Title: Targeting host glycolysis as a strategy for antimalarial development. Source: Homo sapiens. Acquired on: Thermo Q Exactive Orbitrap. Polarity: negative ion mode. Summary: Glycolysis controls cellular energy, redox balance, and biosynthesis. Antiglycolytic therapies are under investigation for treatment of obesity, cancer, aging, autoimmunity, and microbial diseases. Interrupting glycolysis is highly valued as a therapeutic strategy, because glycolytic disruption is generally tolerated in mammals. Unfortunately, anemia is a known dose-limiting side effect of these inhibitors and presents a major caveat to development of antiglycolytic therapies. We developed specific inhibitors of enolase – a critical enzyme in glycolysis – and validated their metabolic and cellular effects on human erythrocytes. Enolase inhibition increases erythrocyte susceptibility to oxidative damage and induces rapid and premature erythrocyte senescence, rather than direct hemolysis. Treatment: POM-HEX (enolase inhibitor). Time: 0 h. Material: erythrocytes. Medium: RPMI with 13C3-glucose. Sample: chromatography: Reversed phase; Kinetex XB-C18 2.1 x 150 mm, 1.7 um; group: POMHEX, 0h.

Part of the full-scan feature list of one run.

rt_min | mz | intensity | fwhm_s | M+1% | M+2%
0.43 | 85.003 | 9.8e5 | 8 | - | -
0.43 | 98.023 | 8.2e5 | 12 | - | -
0.45 | 68.013 | 1.6e6 | 3 | - | -
0.45 | 72.991 | 5.2e5 | 22 | - | -
0.48 | 60.016 | 1.6e6 | 7 | - | -
0.50 | 68.013 | 1.6e6 | 4 | - | -
0.50 | 108.019 | 1.7e5 | 26 | - | -
0.56 | 60.018 | 3.5e4 | 5 | - | -
0.60 | 74.023 | 2.8e5 | 4 | 3 | -
0.60 | 136.050 | 1.0e5 | 4 | - | -
0.60 | 152.045 | 7.0e4 | 21 | - | -
0.61 | 75.007 | 7.9e5 | 5 | - | -
0.66 | 85.003 | 8.9e5 | 12 | - | -
0.66 | 75.007 | 8.6e5 | 19 | - | -
0.66 | 98.023 | 7.6e5 | 10 | - | -
0.66 | 91.029 | 1.1e5 | 7 | - | -
0.66 | 60.018 | 2.9e4 | 6 | - | -
0.69 | 89.023 | 5.4e5 | 22 | - | -
0.69 | 60.987 | 1.2e4 | 38 | - | -
0.70 | 91.029 | 1.1e5 | 24 | - | -
0.70 | 136.050 | 1.1e5 | 7 | - | -
0.70 | 204.085 | 1.6e4 | 15 | - | -
0.70 | 97.011 | 1.2e4 | 60 | - | -
0.72 | 60.016 | 1.8e6 | 15 | - | -
0.72 | 68.013 | 1.6e6 | 5 | - | -
0.72 | 75.007 | 8.3e5 | 4 | - | -
0.72 | 74.023 | 2.8e5 | 16 | - | -
0.73 | 104.034 | 1.7e4 | 10 | - | -
0.74 | 203.082 | 1.4e5 | 19 | - | -
0.74 | 118.925 | 2.3e4 | 33 | - | -
0.78 | 61.987 | 4.8e5 | 3 | - | -
0.81 | 83.023 | 1.3e6 | 13 | - | -
0.81 | 98.023 | 7.7e5 | 10 | - | -
0.81 | 95.979 | 1.4e4 | 19 | - | -
0.86 | 68.013 | 1.5e6 | 5 | - | -
0.86 | 85.003 | 8.9e5 | 6 | - | -
0.87 | 136.050 | 1.0e5 | 8 | 8 | -
0.88 | 68.013 | 1.3e6 | 3 | - | -
0.90 | 60.016 | 1.6e6 | 3 | - | -
0.91 | 89.023 | 4.9e5 | 10 | - | -
0.92 | 60.016 | 1.6e6 | 3 | - | -
0.92 | 85.003 | 8.8e5 | 3 | - | -
0.92 | 75.007 | 8.5e5 | 7 | - | -
0.92 | 74.023 | 2.8e5 | 8 | - | -
0.92 | 152.045 | 6.5e4 | 9 | - | -
0.93 | 72.991 | 4.9e5 | 25 | - | -
0.93 | 108.019 | 1.6e5 | 10 | - | -
0.93 | 104.033 | 1.8e4 | 15 | - | -
0.93 | 200.173 | 1.1e4 | 17 | - | -
0.95 | 60.016 | 1.6e6 | 2 | - | -
0.99 | 60.018 | 2.5e4 | 4 | - | -
0.99 | 137.045 | 1.3e4 | 42 | - | -
1.00 | 68.013 | 1.5e6 | 4 | - | -
1.00 | 75.007 | 8.3e5 | 5 | - | -
1.00 | 136.050 | 1.1e5 | 8 | - | -
1.03 | 60.016 | 1.5e6 | 3 | - | -
1.05 | 60.016 | 1.6e6 | 8 | 1 | -
1.05 | 237.973 | 1.2e4 | 27 | - | -
1.08 | 75.007 | 8.4e5 | 9 | - | -
1.08 | 305.069 | 3.1e5 | 6 | - | -
1.08 | 354.061 | 2.3e5 | 6 | 11 | -
1.08 | 633.127 | 2.3e4 | 4 | - | -
1.08 | 306.067 | 1.6e4 | 4 | - | -
1.09 | 60.016 | 1.9e6 | 2 | 1 | -
1.09 | 92.024 | 2.6e5 | 4 | - | -
1.09 | 168.027 | 8.2e4 | 6 | - | -
1.10 | 83.023 | 1.2e6 | 3 | - | -
1.10 | 61.016 | 7.4e5 | 37 | - | -
1.10 | 611.144 | 3.8e5 | 5 | 23 | 9
1.10 | 108.019 | 1.6e5 | 8 | - | -
1.10 | 565.047 | 7.8e4 | 4 | - | -
1.10 | 211.929 | 7.8e4 | 3 | - | -
1.10 | 210.931 | 5.5e4 | 2 | - | -
1.10 | 606.075 | 2.5e4 | 3 | - | -
1.11 | 134.893 | 7.2e6 | 3 | - | -
1.11 | 136.890 | 2.2e6 | 3 | - | -
1.11 | 96.968 | 2.2e6 | 2 | - | -
1.11 | 197.807 | 1.3e6 | 3 | - | -
1.11 | 195.810 | 1.0e6 | 3 | - | -
1.11 | 135.893 | 8.1e5 | 3 | - | -
1.11 | 199.804 | 6.2e5 | 3 | - | -
1.11 | 259.022 | 6.1e5 | 3 | - | -
1.11 | 132.899 | 3.8e5 | 3 | - | -
1.11 | 137.890 | 2.6e5 | 3 | - | -
1.11 | 147.029 | 1.9e5 | 3 | - | -
1.11 | 262.032 | 1.8e5 | 3 | - | -
1.11 | 425.081 | 1.8e5 | 3 | 15 | -
1.11 | 261.038 | 1.7e5 | 3 | - | -
1.11 | 203.067 | 1.5e5 | 3 | - | -
1.11 | 153.867 | 1.2e5 | 3 | - | -
1.11 | 231.018 | 7.0e4 | 3 | - | -
1.11 | 260.089 | 6.9e4 | 3 | - | -
1.11 | 138.889 | 6.8e4 | 2 | - | -
1.11 | 175.035 | 5.6e4 | 3 | - | -
1.11 | 289.033 | 5.5e4 | 3 | - | -
1.11 | 319.044 | 4.8e4 | 3 | - | -
1.11 | 219.062 | 3.9e4 | 3 | - | -
1.11 | 349.054 | 3.0e4 | 3 | - | -
1.12 | 146.045 | 9.3e6 | 3 | 5 | -
1.12 | 132.029 | 8.5e6 | 3 | 4 | -
